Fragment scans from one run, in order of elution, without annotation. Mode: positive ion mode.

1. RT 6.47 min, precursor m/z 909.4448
|mz|RA %|
|---|---|
|89.0580|9|
|153.1245|6|
|247.2098|10|
|253.1308|5|
|409.2971|6|
|475.2421|6|
|489.2489|6|
|609.3491|14|
|611.3986|6|
|669.3684|7|
|670.3583|8|
|686.8726|5|
|729.3737|13|
|789.4211|8|
|809.5546|7|
|849.4217|9|
|906.6381|6|
|909.4515|100|

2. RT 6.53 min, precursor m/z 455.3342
|mz|RA %|
|---|---|
|97.0989|5|
|107.0823|5|
|121.0653|8|
|121.0983|6|
|127.1447|5|
|179.0130|6|
|187.1501|7|
|225.1838|6|
|246.1469|7|
|272.2010|5|
|293.1300|6|
|315.1772|7|
|352.1787|6|
|409.3217|7|
|412.2178|6|
|421.2258|5|
|453.3364|7|
|455.3322|100|

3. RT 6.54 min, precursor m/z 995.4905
|mz|RA %|
|---|---|
|195.1171|7|
|237.1598|9|
|339.2366|9|
|532.3528|8|
|539.2949|7|
|575.3249|10|
|636.3804|7|
|695.3498|8|
|755.8248|7|
|756.3864|8|
|815.4070|10|
|897.6160|7|
|897.6812|10|
|898.6226|15|
|935.4516|12|
|936.4608|10|
|937.4986|9|
|995.4817|100|

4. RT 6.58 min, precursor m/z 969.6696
|mz|RA %|
|---|---|
|119.0861|9|
|135.1186|5|
|199.1255|4|
|225.1579|4|
|249.1751|4|
|253.1936|4|
|459.2594|4|
|493.3414|4|
|758.9459|4|
|848.4427|4|
|853.4686|4|
|907.4899|4|
|965.5247|4|
|965.7119|5|
|967.4449|11|
|967.5445|4|
|968.0085|4|
|969.6787|100|

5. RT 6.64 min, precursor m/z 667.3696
|mz|RA %|
|---|---|
|87.0433|5|
|89.0580|5|
|105.0686|4|
|162.0713|3|
|223.1667|3|
|285.2548|3|
|349.1794|3|
|487.2988|7|
|547.3253|15|
|605.3478|3|
|607.3436|11|
|608.3514|5|
|628.3075|3|
|664.3672|9|
|664.4333|4|
|665.3094|5|
|665.3921|24|
|667.3655|100|

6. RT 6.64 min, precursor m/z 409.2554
|mz|RA %|
|---|---|
|121.0598|8|
|153.0913|8|
|170.1049|8|
|199.1094|12|
|200.1514|8|
|229.1585|9|
|252.9447|12|
|267.2688|11|
|271.1495|12|
|305.2541|9|
|347.2309|8|
|349.2395|42|
|363.1520|8|
|406.7337|14|
|406.8410|8|
|407.2819|12|
|407.3358|8|
|409.2543|100|

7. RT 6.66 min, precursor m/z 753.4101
|mz|RA %|
|---|---|
|80.0570|8|
|89.0577|17|
|131.0727|8|
|175.0910|7|
|211.0317|7|
|453.2959|8|
|513.3161|8|
|514.3147|7|
|573.3581|14|
|633.3503|9|
|691.3952|8|
|693.3784|32|
|749.3979|7|
|750.4078|8|
|750.9000|8|
|751.4122|38|
|751.5192|10|
|753.4045|100|

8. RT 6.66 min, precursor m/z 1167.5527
|mz|RA %|
|---|---|
|115.0728|11|
|123.1202|8|
|195.0572|8|
|223.1572|9|
|265.1917|9|
|309.1923|11|
|357.2667|9|
|497.3105|9|
|829.8029|8|
|867.4449|14|
|928.4652|10|
|987.4695|12|
|1047.5660|18|
|1107.5433|18|
|1108.5383|14|
|1163.5992|11|
|1165.5952|15|
|1167.5573|100|

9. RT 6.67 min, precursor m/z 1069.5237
|mz|RA %|
|---|---|
|117.0688|4|
|119.0841|4|
|220.1279|5|
|221.1282|4|
|649.3694|5|
|709.3918|4|
|769.4154|5|
|770.4276|5|
|829.4489|8|
|889.4564|12|
|890.4688|5|
|949.4879|7|
|1009.5081|15|
|1010.4930|5|
|1065.5385|10|
|1066.5414|4|
|1067.5569|26|
|1069.5260|100|

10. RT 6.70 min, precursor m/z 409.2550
|mz|RA %|
|---|---|
|121.0984|5|
|123.1171|6|
|127.1128|5|
|154.1104|8|
|171.0661|6|
|187.1488|8|
|209.1012|7|
|271.1492|5|
|272.1568|8|
|307.2249|7|
|312.0771|5|
|325.2463|5|
|348.3246|7|
|349.2386|20|
|375.3558|5|
|391.3065|7|
|407.2761|10|
|409.2603|100|

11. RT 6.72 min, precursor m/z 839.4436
|mz|RA %|
|---|---|
|133.0827|7|
|171.1187|7|
|177.1116|7|
|337.2853|7|
|539.3240|10|
|599.3532|18|
|655.3748|7|
|657.4125|8|
|717.4276|10|
|719.4017|13|
|777.4164|7|
|779.4260|16|
|780.4232|7|
|835.4576|15|
|836.0121|6|
|836.4465|7|
|837.4650|57|
|839.4451|100|

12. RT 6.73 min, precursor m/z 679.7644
|mz|RA %|
|---|---|
|89.0592|100|
|133.0869|71|
|144.0765|31|
|146.0923|49|
|166.0909|72|
|177.1088|67|
|221.1346|77|
|254.1376|31|
|276.1574|31|
|308.2354|33|
|499.3082|53|
|560.3176|57|
|619.3584|52|
|677.1309|32|
|677.4108|48|
|677.4636|74|
|678.1206|70|
|679.7659|64|

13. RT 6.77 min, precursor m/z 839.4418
|mz|RA %|
|---|---|
|133.0826|4|
|159.1216|4|
|173.1305|3|
|479.3132|4|
|539.3380|7|
|599.3616|7|
|659.3770|10|
|719.4060|8|
|720.4097|3|
|777.4278|3|
|779.4241|12|
|780.4172|6|
|835.4455|11|
|835.5036|4|
|836.4461|7|
|837.4601|29|
|837.5275|8|
|839.4453|100|

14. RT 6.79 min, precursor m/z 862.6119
|mz|RA %|
|---|---|
|89.0585|17|
|117.0694|5|
|133.0841|6|
|177.1105|3|
|255.2307|100|
|256.2328|16|
|257.2349|5|
|367.1073|3|
|590.9882|3|
|639.3529|4|
|657.3634|3|
|799.4851|3|
|815.9728|3|
|817.4211|3|
|853.5684|3|
|859.5201|4|
|860.4227|3|
|862.6049|33|

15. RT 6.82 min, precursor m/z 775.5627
|mz|RA %|
|---|---|
|87.0426|2|
|89.0592|10|
|133.0829|8|
|177.1122|6|
|183.1201|2|
|211.2076|2|
|227.2018|2|
|254.1387|2|
|255.1874|3|
|255.2308|100|
|256.2331|18|
|257.2491|2|
|757.5322|7|
|758.5515|2|
|759.5374|2|
|772.4485|3|
|773.4641|3|
|775.5618|21|

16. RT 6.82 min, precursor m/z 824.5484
|mz|RA %|
|---|---|
|89.0562|6|
|133.0874|8|
|177.1124|3|
|255.2313|3|
|452.2790|3|
|523.3011|3|
|595.3240|5|
|628.6295|3|
|701.4082|3|
|763.4391|4|
|769.4321|3|
|820.5034|3|
|820.5920|4|
|821.4736|3|
|821.5247|5|
|821.5609|4|
|821.6075|3|
|824.5494|100|

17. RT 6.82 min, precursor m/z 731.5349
|mz|RA %|
|---|---|
|87.0438|3|
|89.0586|5|
|133.0829|8|
|133.1019|2|
|177.1121|6|
|201.1593|2|
|255.2308|100|
|256.2343|24|
|257.2331|2|
|276.1539|2|
|291.2005|2|
|299.2580|3|
|387.3202|2|
|489.3576|3|
|491.3388|2|
|713.5140|3|
|728.5219|2|
|731.5367|22|

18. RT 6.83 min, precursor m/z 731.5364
|mz|RA %|
|---|---|
|87.0424|3|
|89.0591|6|
|131.0659|3|
|133.0844|15|
|177.1092|3|
|255.1823|3|
|255.2307|100|
|256.2339|21|
|257.2396|3|
|265.1419|3|
|299.2558|3|
|612.3801|2|
|671.4002|3|
|672.3981|3|
|713.5009|15|
|714.5043|4|
|729.4240|2|
|731.5375|47|

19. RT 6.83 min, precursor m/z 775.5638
|mz|RA %|
|---|---|
|87.0428|5|
|89.0590|10|
|133.0833|8|
|177.1128|5|
|248.9199|2|
|255.2311|100|
|256.2341|18|
|257.2370|3|
|265.1633|2|
|293.2209|2|
|299.2524|2|
|757.5381|6|
|771.4578|3|
|772.4340|3|
|773.4564|4|
|773.6827|2|
|773.8549|2|
|775.5700|23|

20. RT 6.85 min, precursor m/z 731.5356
|mz|RA %|
|---|---|
|89.0583|10|
|133.0847|7|
|161.1313|1|
|177.1141|3|
|221.1378|2|
|241.1955|2|
|255.2313|100|
|256.2360|15|
|257.2369|2|
|311.2793|2|
|371.2901|1|
|507.2822|1|
|611.3841|4|
|672.4282|2|
|713.5081|6|
|714.5097|3|
|728.4252|3|
|731.5358|22|

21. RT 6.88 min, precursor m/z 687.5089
|mz|RA %|
|---|---|
|89.0579|6|
|133.0842|7|
|134.0897|1|
|149.0965|1|
|177.1126|6|
|221.1398|1|
|255.2308|100|
|256.2342|18|
|257.2368|2|
|265.1609|2|
|327.2302|1|
|463.2491|1|
|669.4781|16|
|670.4805|4|
|671.4920|1|
|684.4774|2|
|685.4104|1|
|687.5104|28|

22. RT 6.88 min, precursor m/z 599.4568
|mz|RA %|
|---|---|
|85.1002|1|
|89.0595|4|
|133.0839|3|
|177.1077|2|
|210.1158|1|
|221.1364|1|
|255.2313|100|
|256.2350|14|
|257.2338|1|
|553.2816|1|
|581.4278|7|
|582.4279|6|
|583.4373|1|
|596.3764|1|
|599.4550|10|

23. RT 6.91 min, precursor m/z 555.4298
|mz|RA %|
|---|---|
|89.0588|2|
|133.0851|4|
|142.9338|1|
|161.1312|1|
|177.1093|2|
|255.2312|100|
|256.2351|16|
|257.2359|2|
|537.4006|18|
|538.4035|5|
|552.2750|3|
|553.2736|1|
|553.3400|2|
|555.4286|9|

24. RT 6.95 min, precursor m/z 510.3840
|mz|RA %|
|---|---|
|89.0575|5|
|117.0921|3|
|135.1148|4|
|142.0250|88|
|142.9404|6|
|144.0298|3|
|147.1155|7|
|161.1311|5|
|201.1653|4|
|221.1334|4|
|255.2314|100|
|256.2342|9|
|369.3525|44|
|370.3559|13|
|475.3867|3|
|493.3759|16|
|494.3781|9|
|507.2870|4|

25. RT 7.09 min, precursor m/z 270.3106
|mz|RA %|
|---|---|
|159.9663|6|
|227.2543|4|
|270.3124|100|

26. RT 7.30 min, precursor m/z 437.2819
|mz|RA %|
|---|---|
|83.0852|4|
|86.1000|7|
|95.0870|7|
|98.9840|37|
|122.1023|5|
|144.1094|3|
|191.1786|9|
|195.1121|4|
|206.1158|5|
|213.1172|4|
|221.1460|5|
|317.2439|7|
|329.3129|5|
|377.2653|20|
|403.3207|5|
|410.3336|4|
|435.3090|42|
|437.2851|100|

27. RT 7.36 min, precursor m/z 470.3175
|mz|RA %|
|---|---|
|85.1004|46|
|102.0640|54|
|111.0790|39|
|149.1303|42|
|165.1627|41|
|219.2133|62|
|239.2296|39|
|265.2049|45|
|283.2591|100|
|398.3436|41|
|407.7541|44|
|423.2677|37|
|432.3664|51|
|450.3723|42|
|466.5606|49|
|467.3443|39|
|467.4744|45|
|470.3174|100|

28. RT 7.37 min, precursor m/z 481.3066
|mz|RA %|
|---|---|
|89.0574|8|
|98.9794|5|
|109.1012|5|
|117.0924|8|
|124.0784|7|
|133.0831|8|
|136.1192|5|
|146.0935|4|
|177.1115|7|
|221.1362|5|
|283.1731|6|
|283.2588|28|
|284.2658|12|
|285.2734|4|
|341.3199|5|
|420.3089|5|
|479.3294|23|
|481.3072|100|

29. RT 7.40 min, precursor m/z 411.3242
|mz|RA %|
|---|---|
|81.0322|11|
|93.0661|9|
|117.0676|12|
|123.1154|22|
|131.0796|11|
|133.0987|13|
|145.0612|8|
|173.0951|39|
|174.0957|9|
|189.1616|11|
|191.1077|32|
|193.1007|12|
|233.2245|12|
|341.2157|8|
|393.3256|31|
|394.3067|15|
|409.2930|27|
|411.3280|100|

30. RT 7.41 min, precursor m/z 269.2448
|mz|RA %|
|---|---|
|85.1051|95|
|137.1337|44|
|149.1304|51|
|157.0745|63|
|163.1476|63|
|167.1490|66|
|190.1023|63|
|250.1089|80|
|250.1875|59|
|252.2447|100|
|269.2462|90|

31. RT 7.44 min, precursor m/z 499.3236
|mz|RA %|
|---|---|
|80.0522|8|
|89.0594|11|
|117.0895|7|
|133.0813|9|
|166.0937|9|
|177.1057|11|
|184.0689|8|
|221.1325|12|
|231.1772|7|
|318.2947|7|
|321.2793|12|
|377.3226|7|
|400.8542|7|
|419.2920|8|
|437.3462|8|
|496.2503|8|
|497.3398|15|
|499.3226|100|

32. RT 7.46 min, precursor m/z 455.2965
|mz|RA %|
|---|---|
|115.0727|6|
|177.1590|6|
|200.0749|7|
|205.9546|6|
|219.1576|6|
|222.9595|6|
|229.0483|5|
|229.1543|6|
|248.1667|5|
|315.2798|7|
|317.2469|7|
|327.2252|7|
|333.2743|10|
|333.3297|7|
|357.2315|5|
|435.7859|11|
|441.3426|6|
|455.2961|100|

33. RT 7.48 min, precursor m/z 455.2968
|mz|RA %|
|---|---|
|95.0503|5|
|98.9803|6|
|153.1152|5|
|175.1536|5|
|190.1358|5|
|194.9429|5|
|205.1672|4|
|219.2164|5|
|230.1885|5|
|309.9123|5|
|313.2657|6|
|315.7173|5|
|381.3061|4|
|387.2407|4|
|427.3581|4|
|453.3384|8|
|453.4419|4|
|455.3000|100|

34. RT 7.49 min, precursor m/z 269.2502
|mz|RA %|
|---|---|
|81.0706|41|
|85.0348|64|
|97.1019|31|
|98.0714|81|
|121.1039|48|
|125.0949|50|
|136.1199|93|
|149.1306|41|
|151.1481|28|
|157.1205|55|
|172.1702|38|
|177.1512|38|
|199.1759|62|
|251.2002|31|
|251.2336|100|
|252.2426|38|

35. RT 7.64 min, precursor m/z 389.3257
|mz|RA %|
|---|---|
|83.0856|3|
|121.0978|3|
|175.0913|2|
|241.1094|2|
|242.9165|3|
|259.2524|5|
|261.1018|3|
|283.2629|100|
|284.2666|17|
|285.2656|8|
|286.0648|3|
|286.3182|4|
|316.1431|2|
|328.9977|2|
|348.2485|3|
|371.2037|2|
|387.1682|3|
|387.2234|3|

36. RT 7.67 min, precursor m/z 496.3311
|mz|RA %|
|---|---|
|85.0992|23|
|89.0567|19|
|98.9808|46|
|118.0958|16|
|133.0828|18|
|149.1265|12|
|158.1298|15|
|163.1091|13|
|164.1018|25|
|180.1836|12|
|249.1889|13|
|283.2593|38|
|373.2145|12|
|477.3924|16|
|485.3382|15|
|494.2179|13|
|494.5655|100|
|496.3351|60|

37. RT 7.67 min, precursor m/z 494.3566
|mz|RA %|
|---|---|
|87.0467|61|
|89.0609|26|
|99.1188|26|
|102.0660|42|
|117.0899|36|
|129.0540|28|
|133.0870|68|
|137.1024|28|
|177.1116|41|
|185.1339|28|
|210.1181|27|
|225.2667|40|
|230.1541|28|
|283.2610|100|
|322.2335|29|
|373.2044|32|
|477.3795|40|
|485.3294|48|

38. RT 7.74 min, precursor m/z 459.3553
|mz|RA %|
|---|---|
|89.0571|17|
|95.0804|9|
|109.1024|13|
|111.1143|9|
|165.0893|100|
|177.0882|10|
|197.1483|11|
|203.0951|9|
|205.1281|30|
|309.2751|83|
|310.2820|31|
|318.0977|11|
|357.3153|12|
|366.1227|9|
|413.3427|30|
|415.3316|10|
|439.3617|14|
|441.3311|37|

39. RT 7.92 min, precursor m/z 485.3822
|mz|RA %|
|---|---|
|97.0632|2|
|144.0747|3|
|173.1367|3|
|200.1276|3|
|219.0571|2|
|231.2008|5|
|238.0763|3|
|248.2487|3|
|289.9081|2|
|311.2995|10|
|313.3071|4|
|450.4154|3|
|451.2129|3|
|452.2364|3|
|455.8976|3|
|482.3152|2|
|483.3587|5|
|485.3783|100|

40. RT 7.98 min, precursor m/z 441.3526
|mz|RA %|
|---|---|
|87.0418|4|
|109.0998|3|
|123.1182|7|
|125.1357|4|
|227.1654|3|
|263.2713|4|
|271.2184|3|
|286.6838|5|
|309.2011|4|
|319.3005|4|
|323.2999|3|
|365.2923|4|
|399.1873|3|
|438.4637|3|
|438.4989|10|
|439.3514|5|
|439.4914|4|
|441.3568|100|

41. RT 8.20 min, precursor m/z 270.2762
|mz|RA %|
|---|---|
|83.0811|4|
|85.1004|3|
|117.0680|5|
|123.1166|5|
|236.9363|7|
|270.2787|100|

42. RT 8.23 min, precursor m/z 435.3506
|mz|RA %|
|---|---|
|98.9836|100|
|100.9871|3|
|116.9947|9|
|151.0733|2|
|180.9798|4|
|194.9948|3|
|198.9943|5|
|214.0101|3|
|228.9865|3|
|249.0680|4|
|267.1687|14|
|268.1692|3|
|285.1870|4|
|311.2951|9|
|312.2950|2|
|382.9796|3|
|433.3046|6|
|433.3797|3|

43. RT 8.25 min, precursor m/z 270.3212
|mz|RA %|
|---|---|
|85.0997|61|
|98.0952|64|
|173.9820|41|
|193.2000|68|
|230.0993|100|
|261.9335|77|

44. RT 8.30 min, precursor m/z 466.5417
|mz|RA %|
|---|---|
|101.9080|51|
|101.9614|46|
|123.0787|41|
|126.0240|78|
|161.0547|85|
|177.1263|100|
|181.1619|54|
|217.1994|88|
|242.2778|85|
|276.1209|51|
|305.2872|49|
|323.2835|46|
|345.1896|68|
|393.3588|54|
|405.2341|80|
|421.3549|44|
|449.2337|56|
|463.3470|51|

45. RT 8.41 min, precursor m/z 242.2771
|mz|RA %|
|---|---|
|85.1010|100|
|127.1461|22|
|219.8766|25|
|224.8758|15|

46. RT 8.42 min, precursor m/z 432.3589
|mz|RA %|
|---|---|
|80.9709|5|
|98.9827|100|
|109.1010|21|
|110.1044|8|
|121.1038|7|
|135.0767|6|
|151.1531|5|
|164.0837|16|
|165.0881|7|
|174.1019|9|
|191.1038|40|
|213.0066|13|
|228.9920|6|
|231.1362|5|
|263.7736|5|
|281.1046|7|
|430.3755|10|
|432.3543|85|

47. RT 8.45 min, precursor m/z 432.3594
|mz|RA %|
|---|---|
|89.0640|9|
|98.9826|100|
|109.0947|15|
|143.9622|11|
|164.0865|31|
|164.9827|16|
|165.0899|13|
|180.9716|12|
|189.0907|17|
|191.1046|31|
|194.9930|21|
|267.0917|10|
|298.2686|10|
|309.1982|13|
|399.2884|9|
|414.3510|16|
|430.3649|17|
|432.3607|28|

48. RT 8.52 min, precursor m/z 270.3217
|mz|RA %|
|---|---|
|85.0986|91|
|92.0544|74|
|99.1157|100|
|159.8566|53|
|173.9817|59|
|219.1181|79|
|254.2487|74|
|255.0561|97|

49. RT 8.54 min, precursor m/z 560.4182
|mz|RA %|
|---|---|
|86.0585|20|
|99.0790|8|
|101.0956|7|
|108.0891|6|
|115.0729|16|
|115.1107|43|
|117.0901|100|
|118.0924|11|
|144.1017|12|
|173.1524|42|
|175.1326|41|
|233.1741|33|
|234.1762|9|
|291.2172|13|
|349.2560|6|
|557.3680|8|
|557.4443|40|
|558.4375|17|

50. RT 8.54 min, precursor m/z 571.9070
|mz|RA %|
|---|---|
|81.0304|91|
|115.1103|100|
|117.0895|65|
|171.1148|23|
|173.1525|94|
|185.1364|34|
|214.1577|69|
|225.1567|14|
|231.1954|43|
|232.1903|17|
|243.1813|15|
|308.2601|14|
|369.2577|14|
|485.3486|17|
|505.3440|14|
|557.4487|16|
|569.4026|49|
|569.4373|36|

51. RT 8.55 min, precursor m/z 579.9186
|mz|RA %|
|---|---|
|102.1047|45|
|123.0796|45|
|126.1005|39|
|133.0846|38|
|173.1268|65|
|173.1536|47|
|174.1551|41|
|175.1390|68|
|177.1623|39|
|243.1741|59|
|264.1813|47|
|334.2478|56|
|401.3440|43|
|559.4716|100|
|560.4702|39|
|576.4673|49|
|577.4033|40|
|577.4682|66|

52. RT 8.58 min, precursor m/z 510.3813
|mz|RA %|
|---|---|
|117.0899|8|
|142.0255|3|
|147.1164|2|
|149.1380|2|
|172.1712|2|
|175.1293|8|
|176.1314|2|
|185.9433|2|
|217.1851|2|
|233.1827|3|
|256.2640|9|
|283.2538|3|
|284.2974|4|
|311.1651|2|
|385.3823|3|
|393.3577|3|
|508.4862|4|
|508.5436|100|

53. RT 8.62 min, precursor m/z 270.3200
|mz|RA %|
|---|---|
|101.0509|100|
|166.0559|59|
|230.1166|66|
|253.1828|84|
|254.2292|84|

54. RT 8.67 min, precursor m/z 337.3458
|mz|RA %|
|---|---|
|79.0524|15|
|81.0692|12|
|83.0795|13|
|85.1006|7|
|95.0859|23|
|97.1005|18|
|109.1007|18|
|114.0904|11|
|136.1214|8|
|157.0494|11|
|157.0992|8|
|162.0854|12|
|216.1376|10|
|218.2085|13|
|277.2757|9|
|320.2369|12|
|321.3174|14|
|337.3423|100|

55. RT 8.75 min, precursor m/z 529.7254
|mz|RA %|
|---|---|
|87.0441|11|
|89.0560|8|
|99.0839|7|
|101.0948|10|
|108.0839|23|
|115.0690|9|
|117.0888|91|
|135.1051|11|
|145.0999|14|
|146.1119|28|
|174.1498|9|
|175.1324|100|
|233.1728|21|
|237.2225|8|
|246.2261|10|
|425.3127|9|
|510.5128|9|
|527.3806|8|

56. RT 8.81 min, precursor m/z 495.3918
|mz|RA %|
|---|---|
|85.0976|5|
|98.9819|100|
|135.1168|7|
|137.1394|5|
|145.0872|5|
|175.1583|10|
|203.1280|5|
|267.1702|35|
|311.1598|5|
|315.9652|5|
|406.4404|7|
|423.2938|6|
|435.3533|19|
|436.3836|14|
|437.3475|5|
|457.3566|10|
|492.5478|8|
|493.5558|8|

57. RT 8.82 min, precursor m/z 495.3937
|mz|RA %|
|---|---|
|98.9831|100|
|100.9863|3|
|109.1017|3|
|116.9755|3|
|116.9923|9|
|155.0093|3|
|157.1141|3|
|203.0459|3|
|207.1743|3|
|223.1187|3|
|267.1672|15|
|268.1747|4|
|269.1769|7|
|315.2354|3|
|435.3595|21|
|457.3438|4|
|492.5550|3|
|493.3689|4|

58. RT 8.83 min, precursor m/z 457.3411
|mz|RA %|
|---|---|
|93.0693|12|
|146.1002|5|
|155.0140|6|
|155.1040|6|
|164.0819|5|
|165.0849|5|
|223.1485|5|
|229.0421|6|
|270.2520|8|
|271.7259|5|
|277.2188|6|
|352.3675|5|
|373.1723|5|
|409.0427|5|
|411.2704|6|
|441.3582|7|
|455.3851|7|
|457.3453|100|

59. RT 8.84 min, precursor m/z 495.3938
|mz|RA %|
|---|---|
|85.1009|7|
|98.9833|100|
|113.0814|3|
|116.9946|8|
|133.0831|7|
|229.0432|3|
|257.9328|3|
|267.1700|25|
|279.1772|3|
|392.1932|3|
|413.3202|4|
|435.3571|26|
|436.3588|11|
|453.3132|4|
|457.3182|3|
|468.4445|4|
|492.5429|4|
|493.5681|7|

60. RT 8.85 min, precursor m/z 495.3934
|mz|RA %|
|---|---|
|98.9825|100|
|116.9950|5|
|158.1217|3|
|172.1135|3|
|203.1796|3|
|247.2485|7|
|267.1716|14|
|268.1731|6|
|361.4144|3|
|427.3185|4|
|435.3109|3|
|435.3659|25|
|436.3609|6|
|457.3491|4|
|466.3741|3|
|492.5475|7|
|493.2292|4|
|493.5616|3|

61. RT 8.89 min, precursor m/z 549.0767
|mz|RA %|
|---|---|
|98.9821|9|
|108.0894|8|
|117.0893|100|
|121.0981|9|
|133.0895|11|
|157.1564|8|
|166.9247|9|
|175.1335|19|
|192.1468|8|
|200.1206|12|
|204.1510|13|
|206.1468|8|
|233.1786|17|
|282.2776|16|
|292.2170|9|
|303.2360|9|
|407.2949|21|
|467.3074|9|

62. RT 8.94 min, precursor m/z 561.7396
|mz|RA %|
|---|---|
|87.0427|4|
|117.0876|12|
|124.0862|6|
|125.0907|3|
|169.0990|4|
|175.1323|4|
|215.1457|5|
|248.1559|3|
|281.2958|16|
|282.2789|90|
|283.2841|7|
|299.3044|13|
|309.3267|14|
|310.3101|100|
|311.3124|6|
|327.3303|11|
|559.3857|8|
|559.4720|22|

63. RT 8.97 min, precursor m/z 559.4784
|mz|RA %|
|---|---|
|98.9840|18|
|108.0861|12|
|117.0884|49|
|124.0874|47|
|149.1304|19|
|175.1308|40|
|186.0972|12|
|186.1268|27|
|215.1446|18|
|219.1715|19|
|223.1744|14|
|282.2812|16|
|317.2486|21|
|523.4410|13|
|541.4498|13|
|557.3783|20|
|557.4379|15|
|559.4728|100|

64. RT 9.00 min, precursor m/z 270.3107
|mz|RA %|
|---|---|
|121.0636|3|
|151.1474|3|
|162.9113|2|
|173.0978|5|
|212.2111|3|
|268.7249|2|
|270.3137|100|

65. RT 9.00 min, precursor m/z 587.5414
|mz|RA %|
|---|---|
|87.0437|6|
|122.1027|8|
|137.1042|7|
|147.1113|12|
|233.1925|6|
|244.1608|7|
|252.2681|7|
|306.2818|7|
|334.2341|15|
|343.7359|9|
|352.2517|21|
|551.3358|7|
|573.3679|6|
|584.4312|7|
|585.4047|6|
|585.5067|10|
|585.9048|6|
|587.5461|100|

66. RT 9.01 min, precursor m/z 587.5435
|mz|RA %|
|---|---|
|97.0988|10|
|109.0982|9|
|117.0902|20|
|147.1155|9|
|161.0932|10|
|175.1407|18|
|204.0853|12|
|229.1425|10|
|283.2815|13|
|334.2423|11|
|335.2404|13|
|352.2474|23|
|353.2511|10|
|558.0248|22|
|584.4300|18|
|584.5994|10|
|585.4537|13|
|587.5479|100|

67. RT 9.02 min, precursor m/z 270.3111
|mz|RA %|
|---|---|
|113.0931|5|
|151.1300|3|
|207.0686|3|
|255.7980|3|
|270.3139|100|

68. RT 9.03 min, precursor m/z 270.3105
|mz|RA %|
|---|---|
|85.1005|3|
|113.1326|6|
|186.1378|4|
|190.0887|5|
|234.8739|4|
|240.1336|3|
|243.0858|3|
|270.3139|100|

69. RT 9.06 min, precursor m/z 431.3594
|mz|RA %|
|---|---|
|85.1016|2|
|98.9837|100|
|99.1129|2|
|151.0733|3|
|165.0514|3|
|167.0662|14|
|168.0723|2|
|179.0688|2|
|190.1184|2|
|191.1151|2|
|193.1170|2|
|267.1677|2|
|292.2043|2|
|298.0780|2|
|373.0952|2|
|429.2877|5|
|429.3192|4|
|429.3752|2|

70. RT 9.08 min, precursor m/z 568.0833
|mz|RA %|
|---|---|
|117.0887|8|
|175.1331|5|
|281.2943|13|
|282.2784|100|
|283.2817|19|
|284.2838|2|
|299.3059|16|
|300.3127|5|
|309.3247|13|
|310.3112|83|
|311.3138|20|
|312.3122|4|
|314.2791|2|
|327.3367|12|
|417.8206|2|
|565.3827|2|
|565.5682|64|
|566.5719|32|

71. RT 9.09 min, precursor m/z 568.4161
|mz|RA %|
|---|---|
|99.0827|4|
|117.0909|9|
|175.1320|9|
|233.1684|4|
|281.2946|14|
|282.2779|99|
|283.2823|24|
|299.3063|24|
|300.3043|6|
|309.3244|16|
|310.3090|100|
|311.3150|15|
|312.3162|4|
|327.3369|16|
|328.3407|7|
|547.5475|4|
|565.5643|77|
|566.5742|51|

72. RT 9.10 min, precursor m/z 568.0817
|mz|RA %|
|---|---|
|117.0878|7|
|146.1053|4|
|175.1327|5|
|233.1740|5|
|281.2938|21|
|282.2781|100|
|283.2829|21|
|284.2876|5|
|299.3048|11|
|300.3083|6|
|309.3270|13|
|310.3099|81|
|311.3134|25|
|327.3346|15|
|328.3410|3|
|565.4849|3|
|565.5663|87|
|566.5703|44|

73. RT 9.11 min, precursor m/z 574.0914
|mz|RA %|
|---|---|
|81.0295|25|
|87.0429|17|
|101.0957|20|
|115.0736|28|
|117.0890|100|
|118.0949|12|
|158.1221|12|
|175.1317|65|
|186.1316|17|
|215.1465|26|
|221.0363|14|
|231.8293|15|
|233.1826|19|
|244.1656|34|
|273.2436|12|
|291.2198|29|
|389.2476|18|
|487.3179|15|

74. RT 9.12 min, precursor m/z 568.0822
|mz|RA %|
|---|---|
|117.0905|14|
|132.1040|3|
|146.1106|5|
|175.1326|16|
|233.1756|11|
|281.2942|18|
|282.2780|100|
|283.2798|26|
|284.2848|6|
|299.3044|15|
|309.3207|18|
|310.2654|3|
|310.3108|96|
|311.3129|37|
|312.3175|4|
|327.3382|22|
|565.5673|83|
|566.5680|50|

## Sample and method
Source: Homo sapiens
Mass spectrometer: maXis
Study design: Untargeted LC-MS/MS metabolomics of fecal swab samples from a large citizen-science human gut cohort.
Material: feces
Extract: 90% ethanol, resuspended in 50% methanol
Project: AmericanGut3K dataset
Accession: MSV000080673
